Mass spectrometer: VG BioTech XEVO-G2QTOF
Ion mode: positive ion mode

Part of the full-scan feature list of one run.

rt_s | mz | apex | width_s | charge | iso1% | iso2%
60 | 226.071 | 3.4e2 | 1 | - | - | -
60 | 322.970 | 6.3e2 | 1 | - | - | -
60 | 348.063 | 3.3e2 | 2 | - | - | -
60 | 234.061 | 3.2e2 | 0 | - | - | -
60 | 277.934 | 6.7e2 | 1 | - | - | -
60 | 605.031 | 3.6e2 | 1 | - | - | -
60 | 381.189 | 5.8e2 | 2 | - | - | -
60 | 229.129 | 3.5e2 | 1 | - | - | -
60 | 322.975 | 5.0e2 | 2 | - | - | -
60 | 307.083 | 4.8e2 | 3 | - | - | -
60 | 193.071 | 4.4e2 | 2 | - | - | -
60 | 100.038 | 3.8e2 | 1 | - | - | -
60 | 233.980 | 4.3e2 | 1 | - | - | -
60 | 495.018 | 6.9e2 | 1 | - | - | -
61 | 605.016 | 3.7e2 | 3 | - | - | -
61 | 664.124 | 4.7e2 | 2 | - | - | -
61 | 229.976 | 3.7e2 | 3 | - | - | -
61 | 348.073 | 3.3e2 | 2 | - | - | -
61 | 147.080 | 3.2e2 | 1 | - | - | -
61 | 263.017 | 6.4e2 | 5 | - | - | -
61 | 363.972 | 3.8e2 | 5 | - | - | -
61 | 321.961 | 3.4e2 | 1 | - | - | -
61 | 180.050 | 3.1e2 | 1 | - | - | -
62 | 495.025 | 4.7e2 | 1 | - | - | -
62 | 300.044 | 3.9e2 | 2 | - | - | -
62 | 82.027 | 3.3e2 | 1 | - | - | -
62 | 495.013 | 4.4e2 | 4 | - | - | -
62 | 145.048 | 3.3e2 | 2 | - | - | -
62 | 300.050 | 4.9e2 | 1 | - | - | -
62 | 134.046 | 4.1e2 | 1 | - | - | -
63 | 127.040 | 5.9e2 | 2 | - | - | -
63 | 321.962 | 5.4e2 | 1 | - | - | -
63 | 307.086 | 3.4e2 | 3 | - | - | -
63 | 275.990 | 3.8e2 | 2 | - | - | -
63 | 230.990 | 3.7e2 | 4 | - | - | -
65 | 177.959 | 3.3e2 | 4 | - | - | -
65 | 130.966 | 4.0e2 | 2 | - | - | -
65 | 128.951 | 4.3e2 | 3 | - | - | -
65 | 157.010 | 3.6e2 | 3 | - | - | -
65 | 241.928 | 3.4e2 | 3 | - | - | -
65 | 262.096 | 3.2e2 | 0 | - | - | -
65 | 233.057 | 5.2e2 | 2 | - | - | -
65 | 189.039 | 3.6e2 | 1 | - | - | -
65 | 286.915 | 3.6e2 | 3 | - | - | -
65 | 230.992 | 4.1e2 | 2 | - | - | -
66 | 172.061 | 3.7e2 | 1 | - | - | -
66 | 246.099 | 4.3e2 | 3 | - | - | -
66 | 310.089 | 7.2e2 | 3 | - | - | -
66 | 130.049 | 7.0e2 | 1 | - | - | -
66 | 231.972 | 3.5e2 | 2 | - | - | -
66 | 263.019 | 4.1e2 | 1 | - | - | -
66 | 162.026 | 3.9e2 | 1 | - | - | -
67 | 158.963 | 4.2e2 | 1 | - | - | -
67 | 231.968 | 3.2e2 | 2 | - | - | -
67 | 157.013 | 4.8e2 | 3 | - | - | -
67 | 159.945 | 4.6e2 | 3 | - | - | -
67 | 177.956 | 4.1e2 | 2 | - | - | -
67 | 285.914 | 3.9e2 | 2 | - | - | -
67 | 229.976 | 6.1e2 | 2 | - | - | -
67 | 310.095 | 6.2e2 | 3 | - | - | -
67 | 405.009 | 4.9e2 | 2 | - | - | -
68 | 89.024 | 4.3e2 | 2 | - | - | -
68 | 128.110 | 4.0e2 | 1 | - | - | -
68 | 246.104 | 3.2e2 | 1 | - | - | -
68 | 244.082 | 4.8e2 | 2 | - | - | -
69 | 322.977 | 5.1e2 | 0 | - | - | -
69 | 116.069 | 3.2e2 | 2 | - | - | -
69 | 130.049 | 5.1e2 | 2 | - | - | -
69 | 246.092 | 3.3e2 | 2 | - | - | -
69 | 162.021 | 5.2e2 | 2 | - | - | -
69 | 286.923 | 4.1e2 | 1 | - | - | -
69 | 113.966 | 3.9e2 | 1 | - | - | -
69 | 130.967 | 6.6e2 | 8 | - | - | -
69 | 363.973 | 4.5e2 | 2 | - | - | -
69 | 246.098 | 4.4e2 | 1 | - | - | -
69 | 244.081 | 3.2e2 | 2 | - | - | -
70 | 229.951 | 5.0e2 | 3 | - | - | -
70 | 128.953 | 4.9e2 | 1 | - | - | -
70 | 150.057 | 3.2e2 | 3 | - | - | -
70 | 230.990 | 5.0e2 | 1 | - | - | -
70 | 310.088 | 4.3e2 | 1 | - | - | -
70 | 381.077 | 3.7e2 | 3 | - | - | -
70 | 175.024 | 7.6e2 | 3 | - | - | -
70 | 363.977 | 3.3e2 | 1 | - | - | -
70 | 229.972 | 3.1e2 | 1 | - | - | -
70 | 95.013 | 8.2e2 | 4 | - | - | -
70 | 131.035 | 5.2e2 | 4 | - | - | -
70 | 310.082 | 3.2e2 | 1 | - | - | -
70 | 113.964 | 5.4e2 | 12 | - | - | -
71 | 142.086 | 3.2e2 | 3 | - | - | -
71 | 230.985 | 3.5e2 | 1 | - | - | -
71 | 128.953 | 5.0e2 | 1 | - | - | -
71 | 172.062 | 3.4e2 | 1 | - | - | -
71 | 230.994 | 4.5e2 | 1 | - | - | -
71 | 162.024 | 3.5e2 | 1 | - | - | -
71 | 233.061 | 4.4e2 | 1 | - | - | -
72 | 128.950 | 5.7e2 | 3 | - | - | -
72 | 174.077 | 4.5e2 | 2 | - | - | -
72 | 405.006 | 3.5e2 | 3 | - | - | -
72 | 130.086 | 3.7e2 | 1 | - | - | -
72 | 229.953 | 3.4e2 | 1 | - | - | -
72 | 157.017 | 7.9e2 | 1 | - | - | -
72 | 230.991 | 4.6e2 | 1 | - | - | -
72 | 158.962 | 7.8e2 | 18 | - | - | -
72 | 72.082 | 5.7e2 | 2 | - | - | -
73 | 230.994 | 3.8e2 | 1 | - | - | -
73 | 335.982 | 3.3e2 | 3 | - | - | -
73 | 130.052 | 4.1e2 | 1 | - | - | -
73 | 230.988 | 4.5e2 | 2 | - | - | -
73 | 309.098 | 6.7e2 | 1 | - | - | -
73 | 143.122 | 3.7e2 | 1 | - | - | -
73 | 174.078 | 3.7e2 | 1 | - | - | -
73 | 84.045 | 3.2e2 | 1 | - | - | -
73 | 263.957 | 6.3e2 | 2 | - | - | -
73 | 72.081 | 4.4e2 | 1 | - | - | -
74 | 148.059 | 4.9e2 | 1 | - | - | -
74 | 98.986 | 7.2e2 | 2 | - | - | -
74 | 179.046 | 6.6e2 | 1 | - | - | -
74 | 310.092 | 3.9e2 | 2 | - | - | -
74 | 174.073 | 3.1e2 | 0 | - | - | -
74 | 130.053 | 4.3e2 | 1 | - | - | -
74 | 309.093 | 7.3e2 | 1 | - | - | -
74 | 142.086 | 3.9e2 | 2 | - | - | -
75 | 335.941 | 5.5e2 | 4 | - | - | -
75 | 130.049 | 6.0e2 | 1 | - | - | -
75 | 111.008 | 6.8e2 | 1 | - | - | -
75 | 144.102 | 3.7e2 | 2 | - | - | -
76 | 230.992 | 5.2e2 | 1 | - | - | -
76 | 310.084 | 4.5e2 | 1 | - | - | -
76 | 157.013 | 7.1e2 | 5 | - | - | -
76 | 147.029 | 4.3e2 | 2 | - | - | -
76 | 233.056 | 3.5e2 | 0 | - | - | -
76 | 148.062 | 3.5e2 | 1 | - | - | -
76 | 162.022 | 3.3e2 | 1 | - | - | -
76 | 263.957 | 6.2e2 | 2 | - | - | -
77 | 233.060 | 5.0e2 | 1 | - | - | -
78 | 70.066 | 8.5e2 | 2 | - | - | -
78 | 128.952 | 5.3e2 | 8 | - | - | -
78 | 233.057 | 5.0e2 | 1 | - | - | -
78 | 230.996 | 3.5e2 | 1 | - | - | -
78 | 111.010 | 5.7e2 | 1 | - | - | -
79 | 233.058 | 6.2e2 | 1 | - | - | -
79 | 348.072 | 4.2e2 | 2 | - | - | -
79 | 226.072 | 3.4e2 | 1 | - | - | -
79 | 113.964 | 3.7e2 | 3 | - | - | -
80 | 201.957 | 3.5e2 | 3 | - | - | -
80 | 246.103 | 4.2e2 | 1 | - | - | -
80 | 226.069 | 5.2e2 | 1 | - | - | -
80 | 133.032 | 5.8e2 | 3 | - | - | -
80 | 264.107 | 5.5e2 | 1 | - | - | -
80 | 102.055 | 4.1e2 | 4 | - | - | -
80 | 335.941 | 3.8e2 | 1 | - | - | -
80 | 100.040 | 7.0e2 | 5 | - | - | -
80 | 130.966 | 4.8e2 | 2 | - | - | -
81 | 147.029 | 3.9e2 | 2 | - | - | -
81 | 343.116 | 4.0e2 | 2 | - | - | -
81 | 348.070 | 3.3e2 | 0 | - | - | -
81 | 148.061 | 3.5e2 | 5 | - | - | -
81 | 523.177 | 4.9e2 | 4 | - | - | -
81 | 180.054 | 3.4e2 | 1 | - | - | -
81 | 172.979 | 3.3e2 | 1 | - | - | -
81 | 300.050 | 7.5e2 | 3 | - | - | -
81 | 442.155 | 5.3e2 | 2 | - | - | -
81 | 175.024 | 3.2e2 | 1 | - | - | -
81 | 148.060 | 3.1e2 | 2 | - | - | -
82 | 172.977 | 5.3e2 | 2 | - | - | -
82 | 130.049 | 5.2e2 | 2 | - | - | -
82 | 128.106 | 4.4e2 | 2 | - | - | -
82 | 147.029 | 3.8e2 | 1 | - | - | -
82 | 233.982 | 3.7e2 | 1 | - | - | -
82 | 143.125 | 3.2e2 | 3 | - | - | -
83 | 181.044 | 4.1e2 | 1 | - | - | -
83 | 231.098 | 3.6e2 | 2 | - | - | -
83 | 148.060 | 4.2e2 | 1 | - | - | -
83 | 263.958 | 3.8e2 | 1 | - | - | -
83 | 311.091 | 5.0e2 | 1 | - | - | -
83 | 291.064 | 4.9e2 | 1 | - | - | -
84 | 290.080 | 4.5e2 | 3 | - | - | -
84 | 233.982 | 3.3e2 | 1 | - | - | -
84 | 571.188 | 3.3e2 | 1 | - | - | -
84 | 263.955 | 4.9e2 | 2 | - | - | -
84 | 347.140 | 3.3e2 | 2 | - | - | -
85 | 311.085 | 3.9e2 | 1 | - | - | -
85 | 181.045 | 4.7e2 | 2 | - | - | -
85 | 290.078 | 3.6e2 | 2 | - | - | -
85 | 245.061 | 4.9e2 | 0 | - | - | -
85 | 311.097 | 3.8e2 | 1 | - | - | -
85 | 180.051 | 7.3e2 | 2 | - | - | -
85 | 158.964 | 5.8e2 | 1 | - | - | -
85 | 317.018 | 4.7e2 | 2 | - | - | -
85 | 244.085 | 3.5e2 | 2 | - | - | -
85 | 571.194 | 5.0e2 | 1 | - | - | -
86 | 233.984 | 4.3e2 | 2 | - | - | -
86 | 347.151 | 4.9e2 | 2 | - | - | -
86 | 255.096 | 3.2e2 | 0 | - | - | -
86 | 340.080 | 3.4e2 | 3 | - | - | -
86 | 130.050 | 5.0e2 | 1 | - | - | -
86 | 263.959 | 5.2e2 | 1 | - | - | -
86 | 265.111 | 4.2e2 | 3 | - | - | -
87 | 102.055 | 4.4e2 | 5 | - | - | -
87 | 233.980 | 5.3e2 | 1 | - | - | -
87 | 347.146 | 7.3e2 | 4 | - | - | -
87 | 201.956 | 3.5e2 | 5 | - | - | -
88 | 347.141 | 7.4e2 | 2 | 1 | 18 | -
88 | 128.107 | 4.1e2 | 3 | - | - | -
88 | 426.007 | 3.4e2 | 4 | - | - | -
88 | 130.048 | 3.2e2 | 1 | - | - | -
88 | 263.956 | 5.5e2 | 1 | 1 | 30 | -
88 | 382.016 | 3.6e2 | 1 | - | - | -
89 | 202.952 | 5.0e2 | 4 | - | - | -
89 | 233.063 | 3.8e2 | 1 | - | - | -
89 | 382.024 | 4.4e2 | 1 | - | - | -
89 | 233.982 | 3.3e2 | 1 | - | - | -
90 | 310.092 | 5.3e2 | 1 | - | - | -
90 | 291.956 | 3.2e2 | 1 | - | - | -
91 | 438.978 | 4.2e2 | 2 | - | - | -
91 | 335.941 | 7.6e2 | 3 | - | - | -
91 | 437.972 | 7.0e2 | 2 | - | - | -
91 | 230.995 | 4.4e2 | 2 | - | - | -
91 | 147.029 | 8.2e2 | 5 | - | - | -
91 | 309.094 | 7.7e2 | 1 | - | - | -
91 | 438.986 | 3.8e2 | 1 | - | - | -
91 | 202.951 | 6.6e2 | 2 | - | - | -
91 | 201.956 | 6.4e2 | 3 | - | - | -
92 | 230.986 | 4.2e2 | 1 | - | - | -
92 | 130.050 | 6.7e2 | 3 | - | - | -
92 | 230.990 | 4.2e2 | 4 | - | - | -
92 | 175.024 | 4.7e2 | 7 | - | - | -
92 | 291.951 | 4.9e2 | 1 | - | - | -
93 | 201.954 | 6.2e2 | 1 | - | - | -
93 | 335.935 | 4.6e2 | 1 | - | - | -
94 | 201.953 | 3.3e2 | 2 | - | - | -
96 | 111.010 | 7.0e2 | 2 | - | - | -
97 | 111.008 | 5.3e2 | 1 | - | - | -
97 | 335.942 | 4.0e2 | 1 | - | - | -
98 | 160.106 | 3.2e2 | 2 | - | - | -
99 | 148.061 | 3.3e2 | 3 | - | - | -
99 | 190.072 | 3.3e2 | 3 | - | - | -
99 | 130.050 | 8.5e2 | 7 | - | - | -
100 | 128.955 | 4.1e2 | 1 | - | - | -
100 | 128.951 | 6.3e2 | 6 | - | - | -
101 | 157.014 | 5.7e2 | 1 | - | - | -
101 | 202.951 | 8.6e2 | 11 | - | - | -
101 | 228.121 | 3.6e2 | 1 | - | - | -
101 | 263.955 | 3.1e2 | 2 | - | - | -
101 | 148.060 | 3.4e2 | 2 | - | - | -
102 | 141.964 | 5.6e2 | 1 | - | - | -
102 | 308.103 | 3.6e2 | 1 | - | - | -
102 | 129.015 | 3.5e2 | 1 | - | - | -
103 | 139.004 | 6.6e2 | 3 | - | - | -
103 | 113.964 | 3.5e2 | 1 | - | - | -
104 | 128.950 | 4.6e2 | 1 | - | - | -
104 | 130.969 | 4.4e2 | 1 | - | - | -
104 | 148.061 | 3.7e2 | 3 | - | - | -
105 | 144.128 | 4.5e2 | 3 | - | - | -
105 | 172.059 | 3.2e2 | 4 | - | - | -
105 | 139.004 | 5.3e2 | 2 | - | - | -
105 | 381.208 | 4.5e2 | 2 | - | - | -
105 | 319.216 | 4.8e2 | 2 | - | - | -
106 | 381.200 | 3.1e2 | 1 | - | - | -
106 | 111.080 | 4.5e2 | 3 | - | - | -
107 | 213.980 | 3.5e2 | 2 | - | - | -
107 | 202.950 | 5.7e2 | 4 | - | - | -
107 | 189.955 | 3.4e2 | 1 | - | - | -
107 | 229.128 | 5.5e2 | 1 | - | - | -
107 | 136.075 | 4.2e2 | 2 | - | - | -
107 | 165.055 | 8.2e2 | 2 | - | - | -
107 | 202.954 | 6.0e2 | 1 | - | - | -
107 | 169.974 | 3.5e2 | 1 | - | - | -
107 | 221.091 | 3.3e2 | 1 | - | - | -
109 | 113.963 | 3.8e2 | 5 | - | - | -
109 | 139.003 | 4.4e2 | 3 | - | - | -
109 | 121.065 | 6.7e2 | 3 | - | - | -
111 | 270.032 | 3.2e2 | 1 | - | - | -
111 | 202.989 | 4.0e2 | 2 | - | - | -
111 | 136.063 | 4.9e2 | 2 | - | - | -
111 | 158.003 | 3.5e2 | 1 | - | - | -
112 | 155.546 | 4.6e2 | 2 | - | - | -
112 | 226.041 | 5.7e2 | 3 | - | - | -
112 | 271.035 | 5.4e2 | 2 | - | - | -
112 | 141.960 | 3.7e2 | 1 | - | - | -
112 | 269.108 | 3.4e2 | 2 | - | - | -
112 | 271.039 | 4.7e2 | 3 | - | - | -
112 | 202.985 | 3.8e2 | 1 | - | - | -
113 | 185.986 | 4.2e2 | 1 | - | - | -
113 | 202.988 | 4.9e2 | 2 | - | - | -
114 | 186.079 | 3.5e2 | 1 | - | - | -
114 | 169.978 | 3.4e2 | 3 | - | - | -
114 | 186.076 | 3.8e2 | 2 | - | - | -
115 | 284.100 | 8.2e2 | 2 | - | - | -
115 | 307.082 | 7.1e2 | 4 | - | - | -
116 | 137.045 | 7.4e2 | 3 | - | - | -
116 | 158.001 | 4.1e2 | 1 | - | - | -
116 | 186.958 | 3.9e2 | 1 | - | - | -
117 | 128.952 | 5.3e2 | 1 | - | - | -
117 | 186.076 | 3.8e2 | 1 | - | - | -
117 | 113.966 | 3.9e2 | 1 | - | - | -
117 | 113.964 | 3.4e2 | 2 | - | - | -
118 | 138.053 | 3.5e2 | 1 | - | - | -
118 | 193.074 | 4.0e2 | 1 | - | - | -
118 | 164.042 | 3.5e2 | 2 | - | - | -
118 | 110.021 | 4.1e2 | 0 | - | - | -
119 | 186.956 | 3.1e2 | 1 | - | - | -
119 | 411.062 | 4.1e2 | 1 | - | - | -
119 | 141.959 | 7.8e2 | 2 | - | - | -
120 | 308.089 | 7.9e2 | 2 | - | - | -
120 | 193.070 | 6.2e2 | 2 | - | - | -
120 | 411.073 | 5.7e2 | 1 | - | - | -
120 | 169.978 | 4.2e2 | 2 | - | - | -
120 | 307.084 | 5.3e2 | 1 | - | - | -
120 | 171.993 | 3.5e2 | 1 | - | - | -
121 | 180.091 | 3.2e2 | 2 | - | - | -
121 | 221.096 | 4.1e2 | 1 | - | - | -
121 | 337.093 | 3.6e2 | 1 | - | - | -
121 | 353.088 | 5.2e2 | 2 | - | - | -
121 | 313.097 | 3.4e2 | 2 | - | - | -
121 | 353.082 | 4.8e2 | 2 | - | - | -
121 | 426.024 | 3.7e2 | 3 | - | - | -
121 | 182.986 | 3.2e2 | 0 | - | - | -
121 | 356.104 | 3.2e2 | 2 | - | - | -
122 | 203.082 | 4.8e2 | 2 | 1 | 21 | -
122 | 313.091 | 4.0e2 | 1 | - | - | -
122 | 202.949 | 6.9e2 | 2 | - | - | -
122 | 193.072 | 7.5e2 | 5 | - | - | -
122 | 411.062 | 3.4e2 | 1 | - | - | -
122 | 308.092 | 5.5e2 | 3 | - | - | -
122 | 307.082 | 5.5e2 | 4 | - | - | -
122 | 158.003 | 4.3e2 | 9 | - | - | -
122 | 221.094 | 3.2e2 | 1 | - | - | -
123 | 186.957 | 3.6e2 | 5 | - | - | -
123 | 166.085 | 3.8e2 | 3 | - | - | -
123 | 353.088 | 3.6e2 | 1 | - | - | -
123 | 144.065 | 3.4e2 | 1 | - | - | -
123 | 202.953 | 8.6e2 | 1 | - | - | -
123 | 168.101 | 6.3e2 | 2 | - | - | -
124 | 605.238 | 3.9e2 | 1 | - | - | -
124 | 320.021 | 3.7e2 | 1 | - | - | -
124 | 307.086 | 4.5e2 | 2 | - | - | -
124 | 303.083 | 4.8e2 | 2 | - | - | -
124 | 113.965 | 3.5e2 | 3 | - | - | -
125 | 308.093 | 5.9e2 | 3 | - | - | -
125 | 307.083 | 4.5e2 | 2 | - | - | -
125 | 182.984 | 3.3e2 | 2 | - | - | -
125 | 182.988 | 3.7e2 | 2 | - | - | -
127 | 539.140 | 3.3e2 | 2 | - | - | -
127 | 342.139 | 3.8e2 | 3 | - | - | -
127 | 180.089 | 4.2e2 | 4 | - | - | -
127 | 130.008 | 3.6e2 | 2 | - | - | -
127 | 540.132 | 3.9e2 | 1 | - | - | -
128 | 111.023 | 3.3e2 | 1 | - | - | -
128 | 113.965 | 3.3e2 | 1 | - | - | -
128 | 127.071 | 5.9e2 | 3 | - | - | -
128 | 110.020 | 4.0e2 | 1 | - | - | -
128 | 163.036 | 3.9e2 | 1 | - | - | -
128 | 308.088 | 4.7e2 | 1 | - | - | -
128 | 158.002 | 4.0e2 | 1 | - | - | -
129 | 308.089 | 5.8e2 | 2 | - | - | -
130 | 538.124 | 4.2e2 | 1 | - | - | -
130 | 540.141 | 4.9e2 | 2 | - | - | -
130 | 110.020 | 3.5e2 | 1 | - | - | -
130 | 308.083 | 5.0e2 | 1 | - | - | -
130 | 142.122 | 3.6e2 | 1 | - | - | -
130 | 169.978 | 5.2e2 | 3 | - | - | -
130 | 139.039 | 4.4e2 | 3 | - | - | -
131 | 308.094 | 5.1e2 | 2 | - | - | -
131 | 355.105 | 5.8e2 | 1 | - | - | -
131 | 182.986 | 4.3e2 | 1 | - | - | -
131 | 111.020 | 3.8e2 | 1 | - | - | -
131 | 128.951 | 6.7e2 | 10 | - | - | -
131 | 169.976 | 4.6e2 | 2 | - | - | -
132 | 157.999 | 4.1e2 | 1 | - | - | -
132 | 355.101 | 4.9e2 | 1 | - | - | -
132 | 129.054 | 3.4e2 | 0 | - | - | -
132 | 157.049 | 3.2e2 | 1 | - | - | -
132 | 368.101 | 4.3e2 | 2 | - | - | -
132 | 169.982 | 3.8e2 | 1 | - | - | -
133 | 110.020 | 3.6e2 | 1 | - | - | -
133 | 193.069 | 5.3e2 | 1 | - | - | -
133 | 106.065 | 3.5e2 | 0 | - | - | -
133 | 355.099 | 4.4e2 | 1 | - | - | -
134 | 141.958 | 5.2e2 | 1 | - | - | -
134 | 251.142 | 7.9e2 | 0 | - | - | -
134 | 206.046 | 4.1e2 | 2 | - | - | -
134 | 206.050 | 3.8e2 | 2 | - | - | -
134 | 247.127 | 4.3e2 | 1 | - | - | -
135 | 158.003 | 5.5e2 | 9 | - | - | -
135 | 186.957 | 5.3e2 | 4 | - | - | -
136 | 158.006 | 3.8e2 | 1 | - | - | -
136 | 171.993 | 4.0e2 | 2 | - | - | -
136 | 186.959 | 4.2e2 | 1 | - | - | -
136 | 149.061 | 3.9e2 | 2 | - | - | -
137 | 135.067 | 4.8e2 | 2 | - | - | -
137 | 158.005 | 4.1e2 | 1 | - | - | -
137 | 131.049 | 6.1e2 | 2 | - | - | -
137 | 158.071 | 4.3e2 | 1 | - | - | -
138 | 308.089 | 3.6e2 | 2 | 1 | 31 | -
138 | 149.062 | 3.5e2 | 1 | - | - | -
138 | 197.084 | 3.2e2 | 1 | - | - | -
138 | 428.190 | 3.4e2 | 2 | - | - | -
138 | 135.069 | 4.2e2 | 1 | - | - | -
